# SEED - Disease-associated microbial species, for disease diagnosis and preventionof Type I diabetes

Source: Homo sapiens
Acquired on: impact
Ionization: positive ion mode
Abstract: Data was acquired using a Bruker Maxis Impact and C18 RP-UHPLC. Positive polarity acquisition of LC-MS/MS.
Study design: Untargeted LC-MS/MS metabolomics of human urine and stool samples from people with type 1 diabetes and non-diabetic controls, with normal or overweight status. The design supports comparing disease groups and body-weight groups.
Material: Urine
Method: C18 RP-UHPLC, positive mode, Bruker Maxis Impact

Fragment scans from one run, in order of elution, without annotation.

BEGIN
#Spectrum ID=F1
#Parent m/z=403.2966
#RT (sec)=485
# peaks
97.070 33
105.038 29
109.067 51
163.082 55
319.208 54
337.218 334
338.223 37
339.232 41
343.279 27
355.229 32
400.326 32
401.279 22
401.356 37
403.297 999
END

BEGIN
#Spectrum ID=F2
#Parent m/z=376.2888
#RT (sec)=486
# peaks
81.074 105
112.031 111
131.006 165
149.016 200
149.066 405
167.031 149
223.057 138
244.163 101
321.222 147
337.221 407
339.233 999
340.239 156
357.244 428
358.247 110
END

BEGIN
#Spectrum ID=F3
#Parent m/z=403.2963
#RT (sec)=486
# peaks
97.069 36
105.037 25
109.068 61
163.082 53
319.202 32
337.217 240
338.221 27
339.234 50
355.228 34
357.238 29
383.345 31
400.328 39
401.330 32
403.296 999
END

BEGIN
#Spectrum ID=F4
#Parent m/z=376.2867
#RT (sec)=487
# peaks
112.032 108
131.007 190
149.017 236
149.065 113
167.027 98
207.142 53
223.057 145
244.160 106
321.221 160
337.217 76
339.233 999
340.237 234
357.244 382
358.247 96
END

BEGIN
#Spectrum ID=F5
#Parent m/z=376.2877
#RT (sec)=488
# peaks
109.103 67
112.031 116
121.106 65
131.007 183
149.017 329
149.065 183
167.030 160
223.058 194
321.222 255
337.216 127
339.233 999
340.234 165
357.245 449
358.249 99
END

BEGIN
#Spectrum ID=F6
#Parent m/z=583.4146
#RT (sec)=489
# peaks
109.105 9
117.096 10
135.123 6
175.140 8
267.164 12
279.240 8
313.213 8
443.268 9
505.354 10
563.385 7
565.402 6
580.402 26
581.403 40
583.414 999
END

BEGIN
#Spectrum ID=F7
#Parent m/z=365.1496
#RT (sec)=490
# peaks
109.109 27
243.105 53
319.209 54
320.209 24
337.220 238
338.222 55
339.241 29
355.232 42
365.149 999
END

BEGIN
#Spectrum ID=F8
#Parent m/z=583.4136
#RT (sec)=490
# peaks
180.995 9
235.009 17
263.006 34
264.009 9
267.164 10
317.185 9
331.204 9
563.399 12
565.408 10
580.357 8
580.408 22
581.398 35
581.448 20
583.415 999
END

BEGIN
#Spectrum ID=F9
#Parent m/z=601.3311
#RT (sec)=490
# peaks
179.075 117
259.044 157
315.109 395
316.112 54
443.197 39
471.192 103
499.261 115
500.263 31
501.275 42
527.257 162
528.260 48
545.268 167
546.270 51
601.333 999
END

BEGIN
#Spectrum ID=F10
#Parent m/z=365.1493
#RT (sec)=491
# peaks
105.042 24
163.083 26
243.108 77
337.218 108
363.227 29
365.148 999
END

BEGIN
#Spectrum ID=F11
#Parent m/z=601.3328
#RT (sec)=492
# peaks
179.075 131
259.044 146
315.109 366
316.112 54
443.196 37
471.193 96
499.261 117
500.264 30
501.275 44
527.257 165
528.261 47
545.267 161
546.270 46
601.332 999
END

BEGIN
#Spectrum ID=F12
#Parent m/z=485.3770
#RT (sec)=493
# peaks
482.300 30
482.382 22
483.319 20
483.408 282
485.376 999
END

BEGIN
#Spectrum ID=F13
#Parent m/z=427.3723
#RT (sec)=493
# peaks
109.106 46
135.122 54
137.101 64
149.101 117
163.116 78
165.097 999
166.101 125
177.097 169
191.115 140
203.115 102
204.126 51
205.130 174
219.145 57
425.318 59
END

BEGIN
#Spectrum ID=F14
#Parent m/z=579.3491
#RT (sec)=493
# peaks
153.001 90
162.986 78
180.996 467
199.007 73
216.999 92
219.013 101
235.009 398
237.062 95
244.993 201
263.005 999
264.008 93
319.069 129
449.208 74
577.433 64
END

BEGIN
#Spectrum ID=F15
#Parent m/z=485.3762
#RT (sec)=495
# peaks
261.120 5
482.290 22
482.383 19
483.326 37
483.407 203
485.376 999
END

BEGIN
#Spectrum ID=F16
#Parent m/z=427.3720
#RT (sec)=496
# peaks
95.089 57
137.101 51
149.102 147
163.118 62
165.097 999
166.101 94
175.119 94
177.097 165
191.114 156
203.116 67
205.129 149
219.145 40
231.146 42
315.128 46
END

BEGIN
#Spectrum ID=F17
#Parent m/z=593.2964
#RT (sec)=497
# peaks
277.226 16
279.241 12
447.231 15
461.248 14
505.237 19
533.272 151
534.275 63
590.403 14
590.465 29
591.280 29
591.345 23
591.410 36
591.477 34
593.296 999
END

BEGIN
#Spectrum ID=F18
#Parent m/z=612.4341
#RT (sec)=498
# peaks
279.244 23
315.109 15
317.184 31
330.191 16
335.230 15
539.259 19
561.258 18
595.450 16
597.466 34
609.361 20
609.434 80
609.931 16
610.430 33
612.435 999
END

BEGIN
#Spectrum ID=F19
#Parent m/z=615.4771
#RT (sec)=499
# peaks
597.467 22
612.435 999
612.937 658
613.447 500
613.939 105
615.479 331
END

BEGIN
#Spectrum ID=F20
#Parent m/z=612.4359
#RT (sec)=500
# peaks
135.122 8
137.136 7
279.244 22
315.111 9
317.185 22
335.236 12
337.248 8
505.353 8
593.436 7
597.467 24
609.432 55
609.928 11
610.428 21
612.435 999
END

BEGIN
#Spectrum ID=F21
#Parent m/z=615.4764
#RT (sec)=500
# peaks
269.146 25
315.109 24
597.469 22
612.435 999
612.936 666
613.444 400
613.939 90
615.478 221
END

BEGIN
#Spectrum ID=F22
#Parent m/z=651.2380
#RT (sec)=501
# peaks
281.144 27
337.116 999
338.121 194
339.126 40
612.436 34
647.494 33
648.449 145
648.492 87
648.948 120
649.452 109
END

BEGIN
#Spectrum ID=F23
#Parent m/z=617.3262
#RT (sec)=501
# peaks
179.073 70
259.042 76
269.145 140
275.040 79
315.107 160
317.183 90
389.184 70
540.022 125
561.264 74
597.469 88
613.940 225
614.458 304
615.479 999
617.327 500
END

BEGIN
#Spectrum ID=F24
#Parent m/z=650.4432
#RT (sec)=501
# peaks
250.125 29
337.116 999
338.120 148
339.122 37
612.429 24
612.940 32
647.489 135
648.445 147
650.444 407
END

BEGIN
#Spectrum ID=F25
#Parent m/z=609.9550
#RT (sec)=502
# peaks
95.091 219
163.117 264
279.239 221
317.180 219
330.191 255
333.200 237
505.354 227
606.422 272
606.468 239
606.918 473
607.336 257
607.417 999
607.455 841
608.424 742
END

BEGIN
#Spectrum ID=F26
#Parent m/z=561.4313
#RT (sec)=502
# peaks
145.093 57
149.138 61
207.144 63
233.122 59
279.166 96
281.181 114
309.215 92
311.229 87
337.245 97
338.249 67
339.262 75
558.403 140
559.419 707
561.429 999
END

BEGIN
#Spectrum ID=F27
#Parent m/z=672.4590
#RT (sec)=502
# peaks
148.007 30
283.272 31
289.177 23
333.205 29
337.118 27
365.146 26
373.243 24
605.395 29
611.421 30
629.430 23
669.476 104
670.459 82
670.956 32
672.459 999
END

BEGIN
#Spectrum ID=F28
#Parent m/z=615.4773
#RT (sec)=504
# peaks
612.434 999
612.936 722
613.443 402
613.940 83
615.477 205
END

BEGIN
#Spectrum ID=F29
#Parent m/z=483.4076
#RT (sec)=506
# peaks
466.382 16
480.330 15
480.373 22
481.257 16
481.286 21
481.382 172
483.410 999
END

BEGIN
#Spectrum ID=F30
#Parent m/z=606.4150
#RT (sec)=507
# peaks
95.089 22
119.087 24
144.081 43
277.229 23
279.237 23
283.190 23
365.147 65
454.377 40
603.366 29
603.460 238
604.451 112
604.842 28
604.902 27
606.417 999
END

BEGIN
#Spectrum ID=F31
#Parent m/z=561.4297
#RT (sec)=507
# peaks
207.144 111
208.144 42
261.157 43
267.161 39
279.164 48
281.181 107
283.196 37
311.230 89
337.243 90
339.261 138
558.413 52
559.142 60
559.431 621
561.429 999
END

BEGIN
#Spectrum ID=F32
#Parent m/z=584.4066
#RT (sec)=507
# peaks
133.106 22
245.161 21
267.168 26
303.163 42
317.186 22
333.213 42
335.236 22
359.236 22
565.404 56
567.417 24
581.393 44
582.396 84
582.905 52
584.402 999
END

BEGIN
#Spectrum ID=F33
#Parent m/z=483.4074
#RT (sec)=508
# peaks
480.317 28
480.362 43
481.290 57
481.377 288
483.410 999
END

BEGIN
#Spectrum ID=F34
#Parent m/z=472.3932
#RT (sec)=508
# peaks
109.106 38
135.125 33
147.118 37
187.042 62
195.148 36
307.118 40
455.369 131
456.372 45
469.308 36
469.349 62
470.374 65
472.392 999
END

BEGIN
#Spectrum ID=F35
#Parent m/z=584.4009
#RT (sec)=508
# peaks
303.162 32
305.183 49
333.206 72
335.234 46
339.228 55
359.229 30
361.238 36
363.152 32
565.413 29
581.361 32
581.404 114
582.406 135
582.897 29
584.402 999
END

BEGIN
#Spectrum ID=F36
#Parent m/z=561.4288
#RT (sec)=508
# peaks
165.095 70
207.142 146
251.137 57
265.260 77
281.182 142
309.212 80
311.232 65
337.247 82
339.260 145
558.397 63
558.427 59
559.150 71
559.414 478
561.430 999
END

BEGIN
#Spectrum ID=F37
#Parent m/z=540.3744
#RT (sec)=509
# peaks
81.072 89
135.120 152
235.144 87
279.243 98
317.218 94
497.296 213
503.423 121
509.298 135
537.299 994
537.380 430
537.435 163
538.306 394
538.381 221
540.374 999
END

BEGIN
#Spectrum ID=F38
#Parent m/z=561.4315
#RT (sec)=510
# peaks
207.107 78
207.143 273
247.249 45
251.133 65
265.265 67
279.168 42
281.182 242
282.189 47
309.215 100
311.230 78
337.246 87
558.410 59
559.414 467
561.430 999
END

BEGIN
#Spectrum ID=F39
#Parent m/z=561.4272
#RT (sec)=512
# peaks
207.106 46
207.142 167
251.133 71
265.260 64
281.181 229
282.185 38
283.200 32
309.214 89
311.231 127
337.244 101
339.262 104
558.405 58
559.413 388
561.430 999
END

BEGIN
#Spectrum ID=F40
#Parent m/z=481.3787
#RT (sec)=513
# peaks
203.076 19
227.110 18
439.327 16
478.354 49
479.367 89
481.378 999
END

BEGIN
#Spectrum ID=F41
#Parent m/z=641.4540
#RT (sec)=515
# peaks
117.095 9
283.274 5
305.168 12
331.222 7
389.266 7
505.343 12
563.396 6
621.460 13
622.466 6
638.378 5
638.458 20
639.474 59
641.456 999
END

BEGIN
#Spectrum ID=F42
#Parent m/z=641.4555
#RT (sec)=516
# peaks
117.095 8
175.138 6
305.168 12
389.266 5
447.302 7
505.350 7
621.464 16
622.460 5
638.462 12
638.529 7
638.943 5
639.471 44
641.454 999
END

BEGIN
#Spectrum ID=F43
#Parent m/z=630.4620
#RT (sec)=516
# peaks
117.095 875
175.141 623
233.183 573
313.209 583
331.222 431
389.264 999
447.311 718
505.348 694
563.391 390
621.438 512
627.430 878
627.464 961
628.434 419
630.454 678
END

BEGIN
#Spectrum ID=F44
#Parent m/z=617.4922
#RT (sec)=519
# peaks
317.184 24
335.228 47
337.244 81
340.210 30
476.003 21
478.000 29
540.020 102
558.031 30
599.475 72
600.483 26
614.462 124
615.476 999
617.492 816
END

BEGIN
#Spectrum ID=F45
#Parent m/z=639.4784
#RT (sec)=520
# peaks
305.164 142
341.215 89
357.207 75
361.245 63
389.260 66
619.439 64
621.465 332
622.471 128
636.436 158
636.504 219
637.458 999
637.519 487
637.917 76
639.474 923
END

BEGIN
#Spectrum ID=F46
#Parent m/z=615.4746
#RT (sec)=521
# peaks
317.183 33
333.211 26
335.229 76
336.233 17
337.243 69
338.249 15
595.454 15
597.470 15
599.481 58
600.489 25
612.449 71
613.366 27
613.460 371
615.477 999
END

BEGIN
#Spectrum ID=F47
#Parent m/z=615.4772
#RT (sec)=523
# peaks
333.209 13
335.230 88
336.233 22
337.245 115
338.249 29
340.211 10
595.449 15
597.462 11
599.485 42
600.478 11
612.446 34
612.925 17
613.463 226
615.477 999
END

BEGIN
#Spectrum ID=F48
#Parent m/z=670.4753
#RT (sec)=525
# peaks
117.094 9
175.138 6
365.157 6
389.262 6
505.351 9
563.399 9
613.428 7
637.465 10
667.414 9
667.523 29
668.493 15
668.525 18
670.476 999
END

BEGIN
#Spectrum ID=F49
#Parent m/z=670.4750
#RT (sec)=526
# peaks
117.094 8
389.262 7
447.304 9
505.347 7
637.458 6
667.463 12
667.518 9
668.524 7
668.772 6
670.475 999
END

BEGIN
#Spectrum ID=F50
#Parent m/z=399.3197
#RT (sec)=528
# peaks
337.113 60
397.304 49
397.342 189
399.321 999
END

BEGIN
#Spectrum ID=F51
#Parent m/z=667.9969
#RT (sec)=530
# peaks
117.094 496
309.287 978
310.291 309
311.305 744
389.262 531
447.306 498
505.346 324
563.387 302
621.438 334
664.636 355
665.436 426
665.512 999
665.645 317
666.457 378
END

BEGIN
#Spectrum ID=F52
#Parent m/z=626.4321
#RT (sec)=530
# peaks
251.111 166
437.353 65
541.020 74
559.033 66
604.425 43
622.036 53
623.048 794
623.366 58
623.460 104
624.053 214
624.381 44
624.455 83
624.734 62
626.430 999
END

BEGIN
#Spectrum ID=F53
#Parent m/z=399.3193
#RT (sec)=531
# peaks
337.118 55
338.118 39
397.338 112
399.320 999
END

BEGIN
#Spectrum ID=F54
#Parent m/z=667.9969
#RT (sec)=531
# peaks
117.094 244
175.139 285
251.107 448
309.289 726
311.305 999
312.308 321
389.259 205
563.394 215
664.455 209
664.641 482
665.443 377
665.509 616
665.645 352
666.450 318
END

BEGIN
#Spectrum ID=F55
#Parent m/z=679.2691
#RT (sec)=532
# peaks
337.115 461
338.116 97
339.119 21
365.146 999
366.151 220
675.966 29
676.535 36
677.467 73
677.548 26
END

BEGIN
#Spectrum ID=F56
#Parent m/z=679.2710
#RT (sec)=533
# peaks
337.115 476
338.118 110
365.147 999
366.150 255
367.158 29
676.466 44
677.461 70
END

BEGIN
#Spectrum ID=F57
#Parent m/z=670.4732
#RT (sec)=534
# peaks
175.138 12
251.108 77
389.264 17
459.336 20
613.431 14
619.420 12
625.404 22
666.767 12
667.102 14
667.478 31
667.531 31
668.468 18
668.541 20
670.473 999
END

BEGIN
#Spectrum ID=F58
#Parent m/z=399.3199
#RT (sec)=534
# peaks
129.993 43
337.111 73
397.307 41
397.345 46
399.320 999
END

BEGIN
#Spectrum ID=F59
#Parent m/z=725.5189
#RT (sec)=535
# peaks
438.294 54
447.306 49
467.326 83
525.362 53
593.343 72
621.343 53
659.443 186
661.461 234
662.454 71
722.418 76
722.511 117
723.423 101
723.524 155
725.522 999
END

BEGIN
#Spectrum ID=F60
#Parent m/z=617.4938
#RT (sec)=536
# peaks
335.229 210
336.234 46
337.244 151
338.249 44
339.260 66
393.979 21
478.005 36
540.020 57
558.028 29
599.483 33
600.485 27
614.469 56
615.476 999
617.492 950
END

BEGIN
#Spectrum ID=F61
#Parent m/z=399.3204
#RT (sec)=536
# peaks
398.357 154
399.321 999
END

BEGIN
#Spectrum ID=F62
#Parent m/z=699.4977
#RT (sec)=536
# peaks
117.095 11
186.129 10
226.959 10
337.113 10
349.193 10
401.243 10
447.305 10
661.460 24
662.461 11
696.464 11
696.977 15
697.510 25
697.978 19
699.498 999
END

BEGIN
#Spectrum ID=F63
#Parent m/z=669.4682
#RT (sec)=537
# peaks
365.156 25
611.404 20
633.439 28
637.458 22
665.520 21
665.960 30
666.457 31
666.532 60
666.753 29
667.099 52
667.462 72
667.522 85
667.960 23
669.467 999
END

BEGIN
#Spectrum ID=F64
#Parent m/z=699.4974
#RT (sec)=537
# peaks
117.093 7
175.138 9
337.112 9
349.194 10
389.261 7
447.300 9
661.448 14
662.465 6
664.454 7
696.489 6
697.466 11
697.502 12
697.977 8
699.498 999
END

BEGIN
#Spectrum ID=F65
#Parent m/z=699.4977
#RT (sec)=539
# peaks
117.095 8
175.139 6
389.261 5
447.305 10
505.347 8
621.439 10
661.458 7
664.452 7
664.957 6
697.472 9
697.516 8
699.497 999
END

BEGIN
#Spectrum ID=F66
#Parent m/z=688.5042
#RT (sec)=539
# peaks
117.094 74
175.141 55
186.132 46
233.182 63
331.220 64
389.259 85
447.305 96
505.347 75
563.394 62
621.433 87
679.481 73
685.479 82
686.473 999
686.972 644
END

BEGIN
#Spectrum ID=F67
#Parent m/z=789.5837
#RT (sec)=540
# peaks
337.107 6
357.290 14
358.293 15
397.285 21
398.288 7
415.294 26
416.298 9
445.250 8
477.347 6
786.552 15
787.567 39
789.586 999
END

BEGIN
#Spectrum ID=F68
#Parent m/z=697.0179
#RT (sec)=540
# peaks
117.095 484
175.139 549
337.111 369
389.263 845
447.306 999
505.351 727
563.393 345
621.438 497
661.458 734
664.964 534
679.477 487
693.476 699
694.475 615
695.493 717
END

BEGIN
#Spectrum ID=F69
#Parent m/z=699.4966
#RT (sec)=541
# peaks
117.095 6
389.264 7
447.302 5
505.348 7
563.391 7
661.458 5
699.497 999
END

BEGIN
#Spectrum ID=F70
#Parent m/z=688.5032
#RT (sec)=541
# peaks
117.095 122
175.138 80
233.181 66
313.208 59
389.261 111
447.306 174
505.350 134
563.391 77
621.435 72
679.482 71
685.488 121
686.472 999
686.560 59
686.973 679
END

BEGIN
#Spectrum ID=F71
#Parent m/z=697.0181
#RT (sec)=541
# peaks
117.094 937
175.138 430
313.210 387
389.262 673
447.305 680
505.348 999
563.394 627
621.431 411
661.451 616
664.455 562
679.482 354
693.469 442
694.488 468
695.490 785
END

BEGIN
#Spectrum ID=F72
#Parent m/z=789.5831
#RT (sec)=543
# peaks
357.289 8
358.292 17
397.281 18
415.293 35
416.297 8
655.265 9
661.440 12
677.258 9
699.224 8
786.546 13
787.022 11
787.488 11
787.566 66
789.584 999
END

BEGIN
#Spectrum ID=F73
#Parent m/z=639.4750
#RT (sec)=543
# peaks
283.273 85
311.305 37
341.217 32
343.234 32
357.213 83
359.229 368
360.232 106
361.241 205
362.245 54
636.164 34
636.443 31
636.501 29
637.458 217
639.475 999
END

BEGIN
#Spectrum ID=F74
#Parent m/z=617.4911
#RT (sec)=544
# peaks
335.229 69
337.245 238
338.249 58
339.260 121
340.262 20
393.981 23
476.007 17
478.003 32
540.022 61
558.030 21
614.469 29
615.426 51
615.474 202
617.493 999
END

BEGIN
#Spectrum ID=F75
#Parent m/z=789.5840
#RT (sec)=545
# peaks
337.117 18
413.277 24
415.290 24
416.301 27
655.265 18
661.458 33
677.245 55
678.256 17
699.232 20
786.546 37
787.039 25
787.435 19
787.567 275
789.584 999
END

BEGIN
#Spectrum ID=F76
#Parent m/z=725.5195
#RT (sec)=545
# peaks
333.127 50
593.355 36
621.346 69
622.341 37
655.264 39
661.457 122
677.249 78
678.252 38
722.502 81
722.830 32
723.154 37
723.414 79
723.509 77
725.519 999
END

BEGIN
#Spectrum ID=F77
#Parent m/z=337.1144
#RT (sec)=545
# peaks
335.188 115
335.227 26
337.114 999
END

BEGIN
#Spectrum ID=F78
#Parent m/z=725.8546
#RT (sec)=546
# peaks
333.127 42
357.288 29
593.339 33
621.344 72
659.447 29
661.455 105
662.460 36
677.248 69
678.246 38
722.487 30
723.158 35
723.410 86
723.522 50
725.855 999
END

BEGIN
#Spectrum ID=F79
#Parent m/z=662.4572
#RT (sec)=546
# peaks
309.287 268
310.289 69
311.305 239
312.307 68
357.208 47
359.225 37
365.148 33
619.459 32
659.448 122
659.505 111
660.463 71
660.520 45
660.952 35
662.459 999
END

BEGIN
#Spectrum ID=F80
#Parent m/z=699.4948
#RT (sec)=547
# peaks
333.131 22
337.117 26
389.264 15
639.464 13
641.435 15
655.263 33
656.270 18
661.457 37
662.457 22
696.490 39
696.970 15
697.480 70
697.992 42
699.496 999
END

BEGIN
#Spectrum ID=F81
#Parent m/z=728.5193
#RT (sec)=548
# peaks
117.097 19
357.289 29
661.456 84
662.458 31
724.978 27
725.517 765
725.853 877
726.188 616
726.522 345
726.855 132
728.519 999
END

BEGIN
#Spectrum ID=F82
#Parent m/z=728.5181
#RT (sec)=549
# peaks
117.094 14
661.458 41
662.457 21
663.460 13
724.992 19
725.517 460
725.852 543
725.993 12
726.187 350
726.519 204
726.857 84
728.519 999
END

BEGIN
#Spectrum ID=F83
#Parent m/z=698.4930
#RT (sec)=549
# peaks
226.959 38
337.114 43
448.303 25
639.426 23
641.432 34
655.275 26
661.449 29
662.458 42
663.475 28
695.478 55
695.521 85
696.479 65
696.969 29
698.487 999
END

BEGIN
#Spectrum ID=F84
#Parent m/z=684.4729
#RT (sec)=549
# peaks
87.049 22
337.114 27
338.121 25
339.120 47
365.150 56
366.149 75
367.151 60
661.467 38
662.478 25
680.963 82
681.489 62
682.465 35
682.531 28
684.473 999
END

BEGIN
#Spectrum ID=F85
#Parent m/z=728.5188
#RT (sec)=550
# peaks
117.092 8
389.263 8
447.304 9
505.340 7
661.458 18
662.457 7
679.479 7
724.986 7
725.517 225
725.853 271
726.188 193
726.522 86
726.854 35
728.518 999
END

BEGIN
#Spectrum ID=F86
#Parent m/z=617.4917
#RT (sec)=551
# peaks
335.229 31
337.244 388
338.247 81
339.199 17
339.258 153
340.265 28
341.215 27
343.234 26
478.005 17
540.018 51
614.430 16
615.425 35
615.473 92
617.491 999
END

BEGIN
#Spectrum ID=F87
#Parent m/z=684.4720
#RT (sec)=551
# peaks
87.046 19
337.112 27
338.123 28
365.146 59
366.148 45
367.151 52
447.307 17
621.390 18
661.467 60
680.954 33
681.474 51
681.959 15
682.460 18
684.472 999
END

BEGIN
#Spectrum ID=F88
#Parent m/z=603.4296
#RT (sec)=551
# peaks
129.993 35
337.111 60
365.148 72
600.411 66
600.486 107
601.396 70
601.444 90
601.493 111
603.426 999
END

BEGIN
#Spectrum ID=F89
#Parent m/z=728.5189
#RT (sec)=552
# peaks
117.094 8
175.139 6
389.265 6
505.347 8
563.391 6
621.435 6
661.457 10
663.469 5
725.518 142
725.853 172
726.188 117
726.522 58
726.857 22
728.518 999
END

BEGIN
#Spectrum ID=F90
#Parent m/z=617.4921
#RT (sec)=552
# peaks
335.227 33
337.245 371
338.248 72
339.198 29
339.261 229
340.265 36
343.227 43
478.000 27
540.019 58
558.031 25
614.479 31
615.424 27
615.476 153
617.493 999
END

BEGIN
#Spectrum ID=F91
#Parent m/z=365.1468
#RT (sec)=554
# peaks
90.978 192
158.968 66
163.080 35
226.956 76
243.108 90
365.147 999
END
